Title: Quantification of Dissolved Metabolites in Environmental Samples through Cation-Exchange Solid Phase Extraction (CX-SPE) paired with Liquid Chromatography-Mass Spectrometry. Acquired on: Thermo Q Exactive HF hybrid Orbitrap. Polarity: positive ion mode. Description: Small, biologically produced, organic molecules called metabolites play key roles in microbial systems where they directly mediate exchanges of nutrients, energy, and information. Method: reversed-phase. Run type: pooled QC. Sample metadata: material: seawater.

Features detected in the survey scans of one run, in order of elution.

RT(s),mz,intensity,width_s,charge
571,332.041,6.5e4,4,-
571,265.180,8.6e4,4,-
572,480.296,5.5e4,3,-
573,167.549,1.1e5,8,-
573,524.323,8.5e4,3,-
573,315.196,1.5e5,3,1
573,297.083,1.4e5,3,-
573,218.050,9.8e4,4,-
573,214.253,8.9e4,4,-
573,91.030,8.9e4,94,-
573,337.075,7.5e4,2,-
574,223.064,2.9e5,3,-
574,430.202,2.9e5,3,1
574,267.091,1.5e5,4,2
574,124.041,1.1e5,7,-
574,197.537,8.4e4,2,-
574,568.349,7.7e4,3,-
574,332.120,6.6e4,3,-
574,468.058,4.7e4,4,-
574,319.133,8.6e4,6,-
574,437.194,2.4e5,4,-
574,514.317,1.8e5,4,1
574,119.086,1.3e5,3,-
574,247.596,9.2e4,4,2
574,488.099,8.7e4,3,-
574,612.375,7.1e4,3,1
574,281.139,6.5e4,3,-
574,135.081,5.0e4,4,-
575,268.110,9.3e4,3,-
575,453.168,6.1e4,3,-
575,111.021,3.2e5,7,-
575,303.196,8.5e4,4,-
575,656.401,7.1e4,3,-
575,438.198,6.2e4,3,-
576,297.243,6.5e4,5,-
576,265.123,1.1e5,3,-
576,102.041,7.1e4,3,-
576,301.216,5.5e4,4,-
576,258.279,4.8e4,3,-
576,222.584,4.6e4,3,-
577,283.133,1.6e5,3,1
577,352.155,1.0e5,4,1
577,251.164,7.7e4,3,-
577,188.564,3.6e5,5,-
577,380.186,6.2e4,5,-
577,700.427,4.8e4,3,-
577,277.217,7.6e4,7,-
578,103.032,2.4e5,377,-
578,102.092,1.6e5,10,-
578,219.113,5.8e4,3,-
579,188.564,3.8e5,7,-
579,534.256,2.0e5,3,1
579,297.073,1.9e5,5,1
579,517.229,1.1e5,3,1
579,278.091,5.3e4,2,-
579,562.287,8.6e4,3,1
579,539.211,5.3e4,4,-
580,322.274,5.0e4,6,-
580,327.159,1.2e5,3,1
580,372.218,5.2e4,4,-
580,102.088,4.5e4,4,-
580,101.980,5.7e4,3,-
581,317.212,2.6e5,4,-
581,329.215,7.4e4,11,-
581,359.128,5.9e4,5,-
582,404.265,9.0e4,9,-
582,488.207,6.4e4,4,1
582,295.227,6.9e4,9,-
582,468.166,8.6e4,3,-
583,355.238,2.1e5,3,1
583,219.138,1.3e5,3,2
583,299.258,1.2e5,3,1
583,281.248,1.2e5,3,-
583,334.296,5.0e4,3,-
583,256.227,9.0e4,7,-
584,111.021,3.1e5,15,-
584,222.544,5.9e4,7,-
584,279.207,3.5e5,4,1
584,308.280,3.3e5,3,1
584,360.181,3.3e5,3,1
584,332.150,2.0e5,4,1
584,291.253,2.0e5,3,1
584,313.235,1.1e5,3,-
584,336.311,1.0e5,3,-
584,283.133,9.3e4,3,-
584,474.211,3.5e5,5,1
584,315.123,1.6e5,4,1
584,347.128,5.9e4,4,-
584,458.233,5.2e4,4,-
584,151.097,4.6e4,3,-
584,105.034,4.5e4,4,-
585,410.160,8.8e4,6,1
585,433.184,6.6e4,6,-
585,488.099,1.2e5,6,1
586,430.202,2.4e5,4,1
586,167.549,1.2e5,8,-
586,371.327,5.8e4,4,-
586,267.091,6.8e4,4,2
586,472.213,6.6e4,4,-
586,188.564,3.6e5,2,-
